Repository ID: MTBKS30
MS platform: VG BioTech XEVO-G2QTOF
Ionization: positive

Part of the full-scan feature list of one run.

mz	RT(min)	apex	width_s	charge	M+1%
749.514	12.00	5.4e2	4	-	-
335.200	12.02	5.5e2	11	-	-
705.490	12.04	5.1e2	5	-	-
427.375	12.10	7.4e2	4	-	-
465.335	12.11	2.1e3	6	1	25
245.116	12.19	8.1e2	31	-	-
153.139	12.22	5.0e2	11	-	-
85.076	12.28	1.6e3	54	-	-
335.199	12.28	5.2e2	19	-	-
349.179	12.32	5.0e2	11	1	38
557.096	12.45	1.3e3	5	1	45
559.093	12.48	5.3e2	4	-	-
245.116	12.54	7.8e2	5	-	-
144.981	12.57	1.1e3	7	-	-
153.139	12.58	6.6e2	8	-	-
289.140	12.58	5.4e2	10	-	-
146.980	12.59	7.3e2	8	-	-
102.127	12.60	1.4e3	8	1	10
224.164	12.62	8.2e2	23	1	23
104.107	12.67	8.2e2	12	-	-
245.116	12.71	7.4e2	7	-	-
124.086	12.76	7.4e2	4	-	-
128.106	12.76	8.8e2	11	-	-
335.199	12.76	5.8e2	7	1	15
284.910	12.77	7.9e2	6	-	-
184.984	12.79	1.8e4	4	1	8
139.987	12.79	5.1e3	5	-	-
140.995	12.79	3.6e3	4	-	-
223.988	12.79	3.6e3	4	-	-
143.958	12.79	2.2e3	4	-	-
94.044	12.79	1.8e3	4	-	-
182.960	12.79	1.7e3	5	-	-
130.049	12.79	1.5e3	4	-	-
142.990	12.79	1.5e3	4	-	-
163.037	12.79	1.3e3	5	-	-
188.978	12.79	1.1e3	4	-	-
148.061	12.79	9.6e2	4	-	-
106.085	12.79	9.2e2	3	-	-
145.954	12.79	7.6e2	4	-	-
111.019	12.81	3.1e4	5	-	-
112.017	12.81	1.4e4	5	-	-
90.506	12.81	5.6e3	5	-	-
111.520	12.81	3.8e3	5	-	-
141.982	12.81	2.4e3	5	-	-
112.518	12.81	2.1e3	5	-	-
91.503	12.81	1.9e3	5	-	-
113.016	12.81	1.7e3	5	-	-
131.533	12.81	1.2e3	5	-	-
115.964	12.81	7.9e2	4	-	-
195.992	12.81	7.3e2	10	-	-
89.508	12.81	5.5e2	4	-	-
176.955	12.81	5.1e2	4	-	-
167.997	12.87	7.8e2	3	-	-
126.971	12.87	9.3e2	3	-	-
174.955	12.89	8.4e2	2	-	-
172.956	12.89	6.9e2	1	-	-
284.911	12.91	5.0e2	1	-	-
254.914	12.92	7.4e2	4	1	23
241.883	12.93	1.3e3	6	-	-
282.909	12.93	1.1e3	3	-	-
165.982	12.94	6.0e2	13	-	-
169.978	12.99	5.5e2	7	-	-
154.990	13.02	1.5e3	12	-	-
169.973	13.02	9.0e2	5	-	-
171.989	13.02	5.5e2	5	-	-
110.019	13.03	3.7e3	11	-	-
89.506	13.03	1.3e3	13	-	-
182.985	13.05	3.2e3	13	-	-
113.963	13.07	1.4e3	23	-	-
199.989	13.09	5.7e2	5	-	-
158.961	13.13	4.7e3	34	-	-
171.993	13.14	7.4e2	25	-	-
130.966	13.26	2.5e3	28	-	-
186.956	13.32	1.4e3	35	-	-
128.950	13.32	8.3e2	38	-	-
142.961	13.50	5.7e2	7	-	-
143.958	13.54	6.4e2	19	-	-
163.940	13.58	5.3e2	6	-	-
141.958	13.69	7.3e3	70	-	-
159.968	13.70	6.3e2	5	-	-
159.965	13.76	5.5e2	2	-	-
118.942	13.84	1.3e3	30	-	-
143.958	13.85	4.9e2	12	-	-
159.968	13.90	6.8e2	15	-	-
139.963	13.94	5.3e2	12	1	15
182.986	14.02	6.6e2	8	-	-
113.963	14.05	6.7e2	17	-	-
159.966	14.06	5.5e2	8	1	14
163.940	14.14	5.5e2	10	-	-
159.968	14.17	5.3e2	6	-	-
163.940	14.22	6.3e2	19	-	-
186.956	14.31	1.0e3	28	-	-
135.945	14.41	1.1e3	8	-	-
135.942	14.50	6.2e2	2	1	10
128.951	14.56	7.6e2	7	-	-
118.939	14.82	5.1e2	4	-	-
